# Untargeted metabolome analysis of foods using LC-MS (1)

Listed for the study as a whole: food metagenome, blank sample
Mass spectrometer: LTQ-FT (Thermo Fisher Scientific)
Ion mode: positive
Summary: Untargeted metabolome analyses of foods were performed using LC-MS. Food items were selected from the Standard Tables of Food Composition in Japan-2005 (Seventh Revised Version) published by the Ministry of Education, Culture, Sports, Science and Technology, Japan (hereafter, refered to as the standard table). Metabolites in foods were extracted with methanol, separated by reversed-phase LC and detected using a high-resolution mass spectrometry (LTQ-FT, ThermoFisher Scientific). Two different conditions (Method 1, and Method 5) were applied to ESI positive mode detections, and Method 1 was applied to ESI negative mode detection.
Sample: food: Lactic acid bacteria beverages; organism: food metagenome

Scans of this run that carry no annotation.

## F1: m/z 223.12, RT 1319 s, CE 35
mass_to_charge = [204.8848,177.0193,187.0226,158.9681,97.0145,175.1290,194.9368,167.0205,151.0140,196.0028]
intensity = [9999,6840,1975,954,878,788,782,501,432,399]

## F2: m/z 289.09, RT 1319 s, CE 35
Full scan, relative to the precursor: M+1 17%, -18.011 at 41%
mass_to_charge = [271.0035,280.0742,253.1686,261.0814,210.9930,162.9601,199.0046,225.1065,144.9157,207.0119]
intensity = [9999,4008,1512,1282,928,787,727,702,647,639]

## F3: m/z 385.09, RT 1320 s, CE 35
mass_to_charge = [367.0330,294.9474,325.0034,276.9819,349.1540,336.9905,306.9336,376.1908,330.8913,300.7614]
intensity = [9999,5195,4113,2558,2066,1125,749,638,605,583]

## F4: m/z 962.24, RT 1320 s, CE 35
mass_to_charge = [760.6840,636.4978,848.1022,791.1203]
intensity = [9999,6669,4011,2746]

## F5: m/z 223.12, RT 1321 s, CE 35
mass_to_charge = [205.0407,176.9079,186.9534,162.8551,207.0336,158.8877,168.9078,195.0934,192.9821,144.8642]
intensity = [9999,6313,2337,1942,926,760,610,439,438,340]

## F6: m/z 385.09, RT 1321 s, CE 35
mass_to_charge = [367.0680,295.0591,324.9807,349.1369,277.0161,306.6912,265.1047,337.0886,259.0861,300.8133]
intensity = [9999,5063,3916,3029,2378,812,673,605,519,487]

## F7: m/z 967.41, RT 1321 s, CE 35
mass_to_charge = [902.1246,502.2842]
intensity = [9999,1794]

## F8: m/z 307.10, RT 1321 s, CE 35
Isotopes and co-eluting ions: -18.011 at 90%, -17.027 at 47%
mass_to_charge = [289.0444,270.9664,261.0229,243.0443,277.0199,246.8291,279.1955,229.0032,240.8550,258.9922]
intensity = [9999,2286,1064,1028,729,702,648,493,444,396]

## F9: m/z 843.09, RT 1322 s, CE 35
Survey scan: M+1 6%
mass_to_charge = [662.1611]
intensity = [9999]

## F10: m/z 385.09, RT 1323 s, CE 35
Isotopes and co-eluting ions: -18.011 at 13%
mass_to_charge = [367.0647,295.0019,348.9874,325.0968,277.0320,366.4434,306.9939,336.9421,331.0434,259.1083]
intensity = [9999,6166,5795,4538,2673,1400,956,832,626,569]

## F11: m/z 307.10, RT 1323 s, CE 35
mass_to_charge = [289.0496,271.0676,261.0554,219.2208,241.0515,235.0377,200.9711,193.1622,247.1263,243.0882]
intensity = [9999,3415,3159,1042,920,526,496,463,423,412]

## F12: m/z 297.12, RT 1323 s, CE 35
mass_to_charge = [279.1255,260.8461,243.1265,207.1399,251.0427,224.9346,171.2066,205.0076,281.1422,110.9859]
intensity = [9999,9423,8134,5795,3767,2942,2088,982,922,914]

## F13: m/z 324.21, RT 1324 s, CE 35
mass_to_charge = [268.1531,212.1022,306.0407,288.0399,306.8618,233.8672]
intensity = [9999,303,289,170,152,143]

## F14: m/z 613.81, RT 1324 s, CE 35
mass_to_charge = [514.6656,457.3937,541.6103,522.9706,596.4660,563.3874,575.5020]
intensity = [9999,7895,7470,7035,4953,4299,4106]

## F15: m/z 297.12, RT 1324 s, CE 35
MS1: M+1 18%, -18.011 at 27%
mass_to_charge = [278.9970,242.9719,260.9957,250.9431,225.0033,236.9055,207.1646,281.0002,158.9217,287.0049]
intensity = [9999,7001,6547,2106,1670,997,964,958,933,563]

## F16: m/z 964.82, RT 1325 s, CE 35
mass_to_charge = [820.5887,290.9497]
intensity = [9999,7060]

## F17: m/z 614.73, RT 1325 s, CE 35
mass_to_charge = [517.0492,178.0412,486.2414,568.9065,452.0429]
intensity = [9999,7997,6367,4304,2120]

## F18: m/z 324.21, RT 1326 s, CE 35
mass_to_charge = [268.1724,212.1559,306.0385]
intensity = [9999,283,217]

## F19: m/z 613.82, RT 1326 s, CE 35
mass_to_charge = [596.3847,573.8687,577.9073,399.1548,443.0032,433.1541,525.6700,375.0093,533.0700,567.9665]
intensity = [9999,6991,5546,5004,4577,4558,4348,4279,3769,3213]

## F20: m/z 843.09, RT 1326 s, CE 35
mass_to_charge = [591.3066,599.3969,597.3361,806.9377]
intensity = [9999,9291,4155,3357]

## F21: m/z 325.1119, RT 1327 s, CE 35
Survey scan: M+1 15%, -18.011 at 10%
mass_to_charge = [269.1503,268.1362,289.8438,308.1920,270.1757,272.0385,291.1020,213.1984,253.7951,309.3632]
intensity = [9999,2276,2274,1344,1162,637,378,231,208,193]

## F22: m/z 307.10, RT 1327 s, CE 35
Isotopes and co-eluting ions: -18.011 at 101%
mass_to_charge = [289.0215,261.1021,271.0259,279.0353,243.0647,241.0743,252.9806,247.2662,199.1389,211.1472]
intensity = [9999,2499,1918,1019,916,659,572,436,431,368]

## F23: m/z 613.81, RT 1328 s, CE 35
mass_to_charge = [564.8497,386.2818,447.2016,525.0527,433.3162,587.1465,455.2999,307.1757,595.3875]
intensity = [9999,6728,5834,4611,2737,1411,1251,1021,915]

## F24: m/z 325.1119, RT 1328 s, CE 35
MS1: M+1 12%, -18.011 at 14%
mass_to_charge = [269.1810,289.9297,260.0357,308.0019,272.1573,229.1201,266.9603,207.8305,254.0381,212.0554]
intensity = [9999,5571,5048,2878,2871,2170,2077,2030,1546,1337]

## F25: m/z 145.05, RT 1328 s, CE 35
mass_to_charge = [126.9215,98.9230,84.9362]
intensity = [9999,1514,185]

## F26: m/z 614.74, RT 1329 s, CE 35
mass_to_charge = [302.1968,588.2595,399.2476,387.3511,576.2935,556.3234,573.6018,270.8779,493.8655,579.2810]
intensity = [9999,8930,8920,7494,6230,6064,5883,4616,4311,3972]

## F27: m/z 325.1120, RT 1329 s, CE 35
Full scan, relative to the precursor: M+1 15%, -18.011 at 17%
mass_to_charge = [268.2297,288.9984,269.2132,306.9806,258.9964,270.9077,144.8102,162.9063,216.9351,279.0458]
intensity = [9999,8847,8388,7367,2739,2109,1957,1374,828,715]

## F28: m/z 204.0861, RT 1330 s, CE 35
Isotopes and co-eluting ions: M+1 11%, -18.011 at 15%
mass_to_charge = [167.9936,186.0674,113.9515,143.9235,125.9289,156.0343,137.8564,95.8846,144.9930,187.1728]
intensity = [9999,5712,5288,3960,3061,2440,2171,1334,1160,790]

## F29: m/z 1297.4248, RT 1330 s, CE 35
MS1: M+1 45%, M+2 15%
mass_to_charge = [732.4240]
intensity = [9999]

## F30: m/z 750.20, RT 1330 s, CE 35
mass_to_charge = [731.8103,668.7411,320.3012,652.1284,447.4484,528.4346,561.4858]
intensity = [9999,3874,3310,2610,1920,1919,1869]

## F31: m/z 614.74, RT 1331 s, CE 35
mass_to_charge = [541.3025,397.1795,466.3145,567.8515,575.9821,605.3068,578.3231,272.1333,501.4216,387.2961]
intensity = [9999,9325,8036,7499,6430,6000,5156,4711,4167,3574]

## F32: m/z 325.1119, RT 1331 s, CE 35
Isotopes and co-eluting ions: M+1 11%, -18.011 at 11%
mass_to_charge = [268.1625,288.8532,269.1617,307.0209,271.0480,162.8557,258.7154,253.0115,127.0394,228.9868]
intensity = [9999,8827,5283,3466,2394,1376,1041,632,627,479]

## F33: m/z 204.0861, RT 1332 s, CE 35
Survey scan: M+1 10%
mass_to_charge = [167.9043,113.9920,186.0424,143.9524,125.9904,155.9946,95.9506,137.9819,145.0238,126.8873]
intensity = [9999,6689,6401,4921,4616,3073,2352,2095,1418,1100]

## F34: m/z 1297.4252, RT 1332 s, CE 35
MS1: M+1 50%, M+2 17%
mass_to_charge = [737.3625]
intensity = [9999]

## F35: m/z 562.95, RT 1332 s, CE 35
mass_to_charge = [373.6989,552.0176,544.1686,553.6686,417.2842,545.3019,338.3109,464.2029,391.9387,550.6093]
intensity = [9999,9667,9472,9272,5317,3608,3249,3239,2978,2298]

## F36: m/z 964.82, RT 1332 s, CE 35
mass_to_charge = [350.5954,485.2814,781.6955,909.8447]
intensity = [9999,3742,3708,3296]

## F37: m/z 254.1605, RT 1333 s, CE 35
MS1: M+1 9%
mass_to_charge = [195.0693,194.0657,237.1064,212.1133,220.1878,166.1112]
intensity = [9999,6786,5468,594,503,123]

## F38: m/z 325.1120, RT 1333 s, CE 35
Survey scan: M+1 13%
mass_to_charge = [268.1498,288.9937,269.2388,307.0627,271.0552,162.8567,258.8438,288.2706,252.9047,144.8995]
intensity = [9999,6508,4702,2541,2025,989,940,841,621,481]

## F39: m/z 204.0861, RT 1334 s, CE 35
mass_to_charge = [168.0240,113.9897,143.9924,186.0449,125.9303,137.9958,156.0155,144.9505,95.9016,187.0335]
intensity = [9999,6137,5454,5327,4018,1950,1843,1501,1350,949]

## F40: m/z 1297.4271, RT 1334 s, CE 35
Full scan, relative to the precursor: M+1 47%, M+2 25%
mass_to_charge = [365.4027]
intensity = [9999]

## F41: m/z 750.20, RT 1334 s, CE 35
mass_to_charge = [514.0780,714.1828,668.8702,317.1939,295.9313,629.9896,703.9630]
intensity = [9999,8832,8227,8056,6332,4960,4938]

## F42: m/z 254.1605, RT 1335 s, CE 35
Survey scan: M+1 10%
mass_to_charge = [195.0683,194.0899,237.0934,212.0689,220.1075]
intensity = [9999,6342,4772,643,378]

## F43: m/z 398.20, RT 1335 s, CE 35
mass_to_charge = [380.2710,381.1258,195.1265,290.1954]
intensity = [9999,1391,610,150]

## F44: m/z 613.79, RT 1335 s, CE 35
mass_to_charge = [590.8734,566.3846,562.9236,547.3090,560.5655,515.9379,433.1252,439.7301,564.4783,309.2678]
intensity = [9999,8666,8412,6874,6235,6127,5629,5244,5087,3176]

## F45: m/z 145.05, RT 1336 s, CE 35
mass_to_charge = [126.8347,98.9983,84.9442]
intensity = [9999,1676,214]

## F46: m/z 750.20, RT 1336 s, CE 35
mass_to_charge = [731.4114,704.0794,714.7602,732.0831,531.1371,705.2917,463.2956]
intensity = [9999,6415,4470,4453,2239,2146,1438]

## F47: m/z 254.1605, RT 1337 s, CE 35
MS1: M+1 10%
mass_to_charge = [195.0968,194.1053,237.0722,212.1664,220.1024,166.1558,209.2436]
intensity = [9999,6533,5063,540,453,134,113]

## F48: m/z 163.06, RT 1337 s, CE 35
mass_to_charge = [144.8949,116.8666,134.8409,126.8630,114.9020,96.9304,102.8586,98.8895,107.0061,84.9445]
intensity = [9999,9892,3403,992,790,669,508,364,338,297]

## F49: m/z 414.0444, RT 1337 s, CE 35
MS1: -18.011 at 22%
mass_to_charge = [324.0262,395.9247,294.1087,377.8614,368.8459,354.0785,373.6908,215.0245,347.9250,275.1033]
intensity = [9999,4370,2566,1366,1286,1048,1044,397,388,384]

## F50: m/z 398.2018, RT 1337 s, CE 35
mass_to_charge = [380.2135,381.2575,195.1485,194.0790,389.0567]
intensity = [9999,1119,772,162,112]

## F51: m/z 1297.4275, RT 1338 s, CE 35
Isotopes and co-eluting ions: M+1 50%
mass_to_charge = [758.1605,376.4773,995.2300]
intensity = [9999,7406,6259]

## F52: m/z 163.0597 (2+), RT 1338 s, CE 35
mass_to_charge = [144.9191,116.8872,134.8847,126.8941,114.9039,102.8578,96.9377,98.9220,106.9059,84.9462]
intensity = [9999,7900,3481,1598,794,584,571,378,294,253]

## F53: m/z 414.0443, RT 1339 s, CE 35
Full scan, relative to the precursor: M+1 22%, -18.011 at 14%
mass_to_charge = [323.9804,395.9413,294.0092,353.9542,377.9917,404.4557,384.0104,348.2608,368.6570,400.4823]
intensity = [9999,5356,1420,1125,979,913,592,498,493,300]

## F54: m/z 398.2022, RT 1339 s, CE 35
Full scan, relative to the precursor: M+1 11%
mass_to_charge = [380.2564,195.0900,381.3749,194.0897]
intensity = [9999,1171,1168,109]

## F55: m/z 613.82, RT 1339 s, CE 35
mass_to_charge = [595.2869,468.4344,433.2025,597.7223,596.6161,479.9125,589.4651,354.1063,487.2836,466.5378]
intensity = [9999,5556,4260,3686,3474,3327,3012,2519,2014,1763]

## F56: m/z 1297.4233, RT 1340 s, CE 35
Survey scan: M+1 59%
mass_to_charge = [860.3141,909.7629]
intensity = [9999,7875]

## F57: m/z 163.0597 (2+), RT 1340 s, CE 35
mass_to_charge = [144.9357,116.9610,134.9221,126.9428,114.8841,102.9108,97.0243,84.9254,106.9945,132.7716]
intensity = [9999,9032,3369,1257,871,615,493,302,300,135]

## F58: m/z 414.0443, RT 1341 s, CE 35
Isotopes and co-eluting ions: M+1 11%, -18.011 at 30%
mass_to_charge = [324.0154,395.9341,294.0682,384.0066,378.0818,270.1047,305.9964,386.3066,375.9105]
intensity = [9999,7773,3083,1091,720,645,589,580,172]

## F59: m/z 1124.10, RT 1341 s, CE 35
mass_to_charge = [1072.6709,993.9529]
intensity = [9999,7680]

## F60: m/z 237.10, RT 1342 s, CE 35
mass_to_charge = [219.1589,200.9428,195.0551,111.1152,167.1281,171.1369,147.0961,177.1767]
intensity = [9999,4338,1296,719,399,336,273,230]

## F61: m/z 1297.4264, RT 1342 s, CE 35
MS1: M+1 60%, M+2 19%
mass_to_charge = [1155.1064]
intensity = [9999]

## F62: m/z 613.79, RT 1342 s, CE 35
mass_to_charge = [443.2173,596.4311,433.1183,523.4108,583.9747,566.8234,540.0052,455.3071,211.1547]
intensity = [9999,9735,7719,6025,5746,2729,2455,1555,1090]

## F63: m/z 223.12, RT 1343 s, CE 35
mass_to_charge = [204.9964,176.9798,186.9852,162.9889,169.0713,184.1116,181.1969,214.2503,192.8363,207.2235]
intensity = [9999,5029,2091,1590,854,528,503,406,390,278]

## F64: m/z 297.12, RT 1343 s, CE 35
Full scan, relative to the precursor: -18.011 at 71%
mass_to_charge = [279.1422,243.0780,261.0900,224.9800,269.2160,288.0625,206.9765,251.0470,152.9207,252.8293]
intensity = [9999,8178,4777,2106,1174,1116,1016,783,558,549]

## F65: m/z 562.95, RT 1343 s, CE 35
mass_to_charge = [401.1966,454.7085,521.0202,364.3170,437.1289,256.8177]
intensity = [9999,9657,9257,8422,5175,2944]

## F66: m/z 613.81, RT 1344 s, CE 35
mass_to_charge = [579.6785,453.2265,466.4838,595.2184,576.7469,601.8277,559.1890,271.3078]
intensity = [9999,6230,5248,4462,4333,3982,2800,1827]

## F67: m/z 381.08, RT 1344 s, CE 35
mass_to_charge = [363.2930,362.4482,291.0236,306.1673,290.0069,344.3168,372.4463,336.3933,335.1439,323.0866]
intensity = [9999,4265,3679,2688,2375,2375,1260,1051,1024,937]

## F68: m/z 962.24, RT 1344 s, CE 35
mass_to_charge = [794.2396,335.8090,886.4258,569.9577]
intensity = [9999,3855,1771,1228]

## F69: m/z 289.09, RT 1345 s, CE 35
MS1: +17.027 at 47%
mass_to_charge = [271.0447,208.0231,280.1098,243.0252,252.9826,126.9517,245.2116,193.0206,240.9939,258.9830]
intensity = [9999,2710,2580,1612,1538,1511,823,790,709,644]

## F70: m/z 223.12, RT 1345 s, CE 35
mass_to_charge = [205.0099,176.9952,186.9814,162.9245,159.0269,97.0467,156.9127,179.0213,207.1192,195.0259]
intensity = [9999,7167,1849,1651,890,658,476,445,438,436]

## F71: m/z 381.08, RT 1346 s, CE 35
mass_to_charge = [363.1810,362.4187,290.1580,368.3930,364.2129,195.1145,339.9828,350.8333,334.8275,371.3688]
intensity = [9999,4829,4475,3838,3237,2490,2361,2239,2047,1963]

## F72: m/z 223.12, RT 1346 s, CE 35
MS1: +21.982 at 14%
mass_to_charge = [204.9366,176.9158,186.9981,162.9736,195.0050,207.0345,158.9054,97.0196,168.9666,181.0961]
intensity = [9999,8871,2790,1577,1168,886,757,572,531,525]

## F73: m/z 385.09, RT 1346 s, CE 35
mass_to_charge = [367.0986,349.1370,295.0366,325.1240,306.9345,277.0389,336.7758,258.9673,288.9575,362.1725]
intensity = [9999,5014,4492,3654,2551,1618,1143,722,556,493]

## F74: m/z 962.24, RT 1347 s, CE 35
mass_to_charge = [717.7424,766.7058,932.7117,601.0394,793.8896]
intensity = [9999,7665,6601,4619,3720]

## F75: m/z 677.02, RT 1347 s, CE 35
mass_to_charge = [237.3533,659.3653,531.5860]
intensity = [9999,4443,2069]

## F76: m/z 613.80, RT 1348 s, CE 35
mass_to_charge = [490.0871,597.4913,494.1281,596.3511,560.1942,586.0905,325.2716,433.0722,445.9367]
intensity = [9999,7240,5278,3618,3532,3340,3232,1203,898]

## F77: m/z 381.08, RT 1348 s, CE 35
mass_to_charge = [363.2152,308.0663,337.0373,195.1521,344.4186,194.0955,248.9747,315.3155,336.2370,191.1854]
intensity = [9999,7577,7460,7299,5190,3383,3122,2571,2463,2057]

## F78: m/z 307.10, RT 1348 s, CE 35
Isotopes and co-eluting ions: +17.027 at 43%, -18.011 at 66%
mass_to_charge = [288.9576,261.0371,242.9907,271.0159,279.1323,234.8255,183.1830,272.1917,210.8985,229.1575]
intensity = [9999,3344,2773,2342,2093,1876,1600,1276,1261,1148]

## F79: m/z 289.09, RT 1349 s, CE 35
mass_to_charge = [271.0191,280.0237,253.1677,243.0729,240.9412,199.0633,261.1656,126.9297,211.1327,208.0054]
intensity = [9999,5019,2695,2202,1726,1676,1310,1097,698,618]

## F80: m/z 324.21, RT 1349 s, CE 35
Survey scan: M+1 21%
mass_to_charge = [268.1048,212.0994,305.9425,306.9988]
intensity = [9999,242,216,178]

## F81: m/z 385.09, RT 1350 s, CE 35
mass_to_charge = [367.0335,294.9933,349.0508,325.0504,276.8456,306.9414,336.9714,330.9661,258.9904,376.2047]
intensity = [9999,5580,5014,3164,2551,1366,882,792,729,615]

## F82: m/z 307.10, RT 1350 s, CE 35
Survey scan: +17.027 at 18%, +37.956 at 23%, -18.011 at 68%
mass_to_charge = [289.0760,271.0849,226.9309,145.0376,212.9929,261.2455,181.0540,246.9151,279.2122,230.7489]
intensity = [9999,2033,956,871,816,752,695,659,657,397]

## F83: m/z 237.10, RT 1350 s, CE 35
mass_to_charge = [219.0789,201.0173,176.9205,190.8976,194.0655,141.1504,209.1356,207.2463,147.0112,192.9954]
intensity = [9999,3881,3210,2644,903,811,809,800,632,624]

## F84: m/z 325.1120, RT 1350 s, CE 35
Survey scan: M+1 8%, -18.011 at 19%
mass_to_charge = [269.1711,268.1227,270.2916,308.1035,289.9010,254.1310,320.0101,272.0914,200.1720,259.9906]
intensity = [9999,2126,1694,1653,1595,497,451,342,325,250]

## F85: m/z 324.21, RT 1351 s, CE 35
mass_to_charge = [268.1512,212.1845,306.0111,287.8762,306.9975,288.7994]
intensity = [9999,352,255,126,123,104]

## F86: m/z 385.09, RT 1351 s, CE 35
mass_to_charge = [367.1420,294.8703,349.0616,325.0475,277.0439,366.2920,307.0841,336.9736,258.9835,373.2096]
intensity = [9999,6108,4411,3938,2734,1512,1189,951,589,448]

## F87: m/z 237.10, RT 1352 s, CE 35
mass_to_charge = [219.0955,201.0901,190.8580,195.2244,172.9954,209.0249,193.1134,176.0667,156.0251,120.9615]
intensity = [9999,2964,1199,1125,833,600,545,419,341,274]

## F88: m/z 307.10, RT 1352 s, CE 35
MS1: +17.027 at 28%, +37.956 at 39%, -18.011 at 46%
mass_to_charge = [289.1340,261.0834,270.9913,229.0386,259.1039,241.0100,211.0074,243.0691,278.2895,253.0499]
intensity = [9999,3840,1709,1387,1119,1067,982,947,903,871]

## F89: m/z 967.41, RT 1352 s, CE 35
mass_to_charge = [497.6091,506.1867,532.6982,606.1827]
intensity = [9999,6484,5468,3999]

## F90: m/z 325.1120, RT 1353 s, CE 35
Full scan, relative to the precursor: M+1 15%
mass_to_charge = [269.2246,268.3223,308.1861,270.1935,289.9507,317.2612,272.0338,212.1558,280.8254,200.0295]
intensity = [9999,3569,2287,1805,1680,1092,774,459,373,372]

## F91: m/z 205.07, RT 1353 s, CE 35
mass_to_charge = [186.9554,169.0050,145.0207,127.0281,138.8949,114.9891,156.9638,159.0227,176.9086,108.9376]
intensity = [9999,6845,2849,2663,2512,1758,1457,1011,954,735]

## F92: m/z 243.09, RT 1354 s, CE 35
mass_to_charge = [225.0518,207.0625,215.0611,197.0689,195.0912,178.9498,177.1247,164.9892,183.0845,152.9974]
intensity = [9999,1741,820,817,584,569,494,430,413,340]

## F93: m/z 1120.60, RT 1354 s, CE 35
mass_to_charge = [804.3315,544.1055,842.9211,646.8663,810.1609,389.7186]
intensity = [9999,9193,5004,4394,4011,3300]

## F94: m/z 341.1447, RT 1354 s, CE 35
mass_to_charge = [212.0874,295.1591,166.0816,323.2091,313.0964,324.1028,326.8279,305.1168,137.9359,193.9926]
intensity = [9999,6586,5629,3066,574,538,464,426,412,353]

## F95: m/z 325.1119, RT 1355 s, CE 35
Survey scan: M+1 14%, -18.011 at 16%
mass_to_charge = [268.1310,269.2619,289.0651,307.1468,270.9779,258.9378,288.3256,162.8071,253.0889,144.9035]
intensity = [9999,2741,2512,1168,746,525,511,490,267,244]

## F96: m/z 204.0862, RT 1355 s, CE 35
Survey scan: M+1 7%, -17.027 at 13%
mass_to_charge = [168.0379,113.9299,143.9439,185.9788,126.0003,137.9545,156.0087,95.8719,144.9886,187.0722]
intensity = [9999,6005,5820,5351,3615,2226,1988,1127,1087,862]

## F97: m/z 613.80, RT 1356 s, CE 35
mass_to_charge = [537.3727,487.2134,433.3068,390.1461,434.1377,482.4292,596.0884,299.1438]
intensity = [9999,9384,7031,6845,3554,2666,2179,1727]

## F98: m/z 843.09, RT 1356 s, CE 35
mass_to_charge = [824.5336,768.7141,461.2386,481.7466,542.4322,734.9479,811.2941]
intensity = [9999,4309,2739,2385,1057,821,775]

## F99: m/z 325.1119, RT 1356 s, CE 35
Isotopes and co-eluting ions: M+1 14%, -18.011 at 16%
mass_to_charge = [269.1729,268.1950,308.0692,290.0802,270.2746,272.1112,320.0124,254.0013,213.1754,291.1028]
intensity = [9999,2998,2138,1820,1059,542,529,454,365,290]

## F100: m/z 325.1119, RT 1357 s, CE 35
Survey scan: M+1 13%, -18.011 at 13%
mass_to_charge = [268.1521,288.9333,269.2265,307.0051,271.0308,258.7176,162.8181,288.2903,126.8977,144.9644]
intensity = [9999,4462,3484,2066,1164,968,915,833,497,425]

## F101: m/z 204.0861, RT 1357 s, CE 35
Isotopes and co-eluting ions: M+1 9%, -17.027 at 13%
mass_to_charge = [167.9816,113.9318,143.9561,186.0043,126.0179,137.9714,155.9224,95.9489,144.9782,126.9540]
intensity = [9999,6118,5776,5566,3659,2002,1806,1269,1131,821]

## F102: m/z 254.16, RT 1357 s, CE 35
mass_to_charge = [195.0799,194.0951,237.0812,236.1806,220.1583,212.1029,213.1056,218.9511,208.0415]
intensity = [9999,7738,5761,818,563,484,182,139,102]

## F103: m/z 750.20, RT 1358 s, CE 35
mass_to_charge = [578.7872]
intensity = [9999]

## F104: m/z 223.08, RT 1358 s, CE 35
mass_to_charge = [204.9840,176.9680,186.8490,162.9075,158.8843,153.1586,145.0770,96.9298,156.8391,152.1114]
intensity = [9999,9433,2392,1013,808,513,274,239,190,154]

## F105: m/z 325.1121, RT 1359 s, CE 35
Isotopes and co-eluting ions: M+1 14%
mass_to_charge = [268.1499,288.9588,269.2571,307.0260,271.0859,258.8680,162.8707,144.9067,126.9965,253.0868]
intensity = [9999,7114,5834,3237,1592,1157,1147,603,417,369]

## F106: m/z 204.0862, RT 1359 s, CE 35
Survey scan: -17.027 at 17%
mass_to_charge = [167.9253,113.8969,185.9615,143.9560,126.0032,137.9683,156.0748,95.9590,144.9967,149.9790]
intensity = [9999,6230,5771,5541,4231,2700,1701,1256,1207,840]

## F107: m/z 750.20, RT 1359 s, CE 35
mass_to_charge = [714.2266,633.4973,731.1056,732.0202]
intensity = [9999,5707,4851,2663]

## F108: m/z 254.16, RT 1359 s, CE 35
mass_to_charge = [195.1497,237.1891,194.0625,166.1696,225.7550,183.2260]
intensity = [9999,7079,4943,171,153,121]

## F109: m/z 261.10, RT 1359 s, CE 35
mass_to_charge = [243.1111,225.0450,215.0399,200.9945,233.0567,207.0479,219.1713,217.1464,144.8137,196.9351]
intensity = [9999,2412,1920,1088,892,745,685,514,395,395]

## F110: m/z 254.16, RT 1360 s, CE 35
mass_to_charge = [195.1456,194.1052,237.1993,235.9748,212.1817,220.2018,218.1075,245.2271]
intensity = [9999,6987,5698,622,506,337,336,129]

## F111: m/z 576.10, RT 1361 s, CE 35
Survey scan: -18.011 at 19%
mass_to_charge = [396.0404,554.8687,323.9995,503.5242,545.8674,558.2378,456.2903,557.5278,536.2587,486.1877]
intensity = [9999,8110,6323,6118,6015,5947,5068,5068,4233,4162]

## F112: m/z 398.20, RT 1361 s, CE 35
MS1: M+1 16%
mass_to_charge = [380.2481,381.4034,195.1319,362.2540,194.1532,373.8653,308.0355,332.0067,386.3687,212.2546]
intensity = [9999,2798,2326,398,377,285,284,193,192,154]

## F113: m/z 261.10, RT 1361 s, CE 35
mass_to_charge = [243.0724,224.9644,215.0071,213.1834,219.9783,164.9934,207.0187,200.9222,187.1969,200.0607]
intensity = [9999,2983,1514,1377,729,669,568,566,514,440]

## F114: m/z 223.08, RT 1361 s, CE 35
mass_to_charge = [205.0309,176.8390,187.0207,162.8694,158.9565,193.1573,166.9958,168.9673,181.1284,145.0531]
intensity = [9999,8705,3239,3064,1078,1044,844,781,618,524]

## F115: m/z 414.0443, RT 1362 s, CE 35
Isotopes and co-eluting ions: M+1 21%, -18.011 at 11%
mass_to_charge = [324.1125,396.0788,252.1545,395.4625,294.0775,368.6582,377.9876,366.1919,384.1897,354.0021]
intensity = [9999,4802,2417,1595,1506,1384,850,812,736,709]

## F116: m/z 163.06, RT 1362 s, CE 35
mass_to_charge = [144.8420,116.9637,134.9480,126.8969,96.8937,106.8923,84.9705,98.9809,120.8857,88.9493]
intensity = [9999,8012,3269,1186,639,487,428,196,133,118]

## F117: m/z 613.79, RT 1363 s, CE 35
mass_to_charge = [541.3843,596.0814,452.3860,487.4317,584.4294,575.7360,464.5654,563.5711,443.1165,516.9682]
intensity = [9999,9389,5829,5590,5463,5214,4763,4619,4553,4328]

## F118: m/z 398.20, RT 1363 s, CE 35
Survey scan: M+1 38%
mass_to_charge = [380.2751,195.1806,381.2768,388.6713,308.2061,317.0548,318.3830,389.3923,194.1023,238.2475]
intensity = [9999,2998,2264,669,226,174,157,150,143,113]
